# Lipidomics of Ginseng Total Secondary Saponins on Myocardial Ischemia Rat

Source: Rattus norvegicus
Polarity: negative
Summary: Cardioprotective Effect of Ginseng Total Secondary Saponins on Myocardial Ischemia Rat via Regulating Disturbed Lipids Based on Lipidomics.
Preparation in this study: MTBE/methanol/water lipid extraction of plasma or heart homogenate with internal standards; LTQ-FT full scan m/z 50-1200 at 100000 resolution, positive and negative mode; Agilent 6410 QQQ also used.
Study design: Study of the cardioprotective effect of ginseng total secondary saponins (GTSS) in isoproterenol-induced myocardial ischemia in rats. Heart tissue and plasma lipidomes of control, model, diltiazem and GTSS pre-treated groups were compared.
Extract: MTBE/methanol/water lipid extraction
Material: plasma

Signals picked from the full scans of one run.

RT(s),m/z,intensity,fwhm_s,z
840,699.422,1.8e3,28,-
840,743.652,1.6e3,9,-
842,986.761,5.8e3,7,1
842,955.713,4.8e3,4,1
842,744.424,2.9e3,23,-
842,742.539,1.1e3,24,-
843,710.623,5.2e3,5,-
843,877.697,4.6e3,7,-
844,698.418,4.1e3,24,-
844,942.815,4.0e3,7,-
844,695.611,3.8e3,5,-
844,738.663,3.0e3,4,-
847,804.565,3.0e3,33,-
847,802.541,1.6e3,12,-
848,1012.777,4.3e3,7,1
849,828.579,4.4e3,8,-
849,899.584,1.9e3,39,-
852,1100.238,2.4e3,5,-
852,686.623,1.2e3,5,-
853,740.678,5.7e3,7,1
853,832.597,2.8e3,22,-
853,923.585,1.9e3,52,-
854,742.500,4.0e3,37,-
854,747.663,2.0e3,7,-
855,776.640,4.0e3,4,-
857,941.640,2.3e3,16,-
857,884.520,1.5e3,12,-
857,713.527,8.1e2,8,-
858,709.640,1.9e3,7,-
858,850.491,7.3e2,12,-
859,836.564,1.5e3,8,-
862,740.473,1.3e3,7,-
862,413.279,1.3e3,17,-
863,1014.794,2.4e3,12,-
864,793.537,2.8e3,10,-
865,829.646,1.7e3,8,-
865,742.539,1.1e3,11,-
866,833.614,1.6e3,24,-
867,791.492,1.7e3,10,-
869,678.502,1.3e3,10,-
871,712.639,3.9e3,4,1
871,858.713,2.0e3,5,-
872,713.453,1.1e3,20,-
873,699.422,1.4e3,4,-
874,815.555,1.7e3,5,-
875,794.531,1.7e3,5,-
876,884.520,1.5e3,10,-
877,610.420,2.1e3,15,-
878,886.519,1.1e3,11,-
879,941.641,2.3e3,11,-
882,802.542,1.6e3,5,-
883,985.799,2.9e3,7,-
883,790.582,1.5e3,10,-
883,830.563,1.2e3,21,-
884,1174.255,2.0e3,5,-
884,713.441,1.1e3,17,-
885,858.714,2.2e3,4,-
886,713.457,1.4e3,5,-
889,601.394,2.6e3,8,-
889,427.296,1.1e3,24,-
890,852.579,4.0e3,74,-
892,790.583,1.9e3,10,-
892,742.540,1.6e3,7,-
893,937.709,5.2e3,10,1
893,894.550,4.6e3,14,-
895,964.727,4.4e3,10,-
895,843.552,2.5e3,16,-
895,805.526,1.1e3,12,-
895,844.609,8.3e2,7,-
896,819.552,4.5e3,16,-
896,922.582,4.3e3,13,-
896,847.584,3.0e3,35,-
896,847.648,3.0e3,12,-
896,793.536,2.8e3,43,1
896,927.681,2.8e3,11,1
896,794.529,2.3e3,8,-
896,778.562,2.1e3,21,-
897,844.565,5.2e3,44,-
897,963.725,2.7e3,9,-
897,418.294,1.7e3,33,-
897,872.586,1.5e3,7,-
898,748.570,3.3e3,12,-
898,855.661,2.9e3,11,1
898,899.584,2.6e3,49,-
898,678.502,2.2e3,11,-
899,742.539,1.8e3,10,-
900,828.580,4.8e3,72,-
900,879.597,3.4e3,24,-
900,832.665,1.6e3,26,-
904,840.533,2.1e3,4,-
904,766.541,1.7e3,10,-
904,819.532,9.6e2,15,-
905,886.555,6.5e3,49,-
905,870.549,5.7e3,33,-
905,821.568,3.8e3,39,-
905,817.536,2.4e3,39,-
905,833.613,1.6e3,21,-
906,898.581,4.6e3,27,-
906,820.566,4.3e3,45,-
907,860.520,2.5e3,15,-
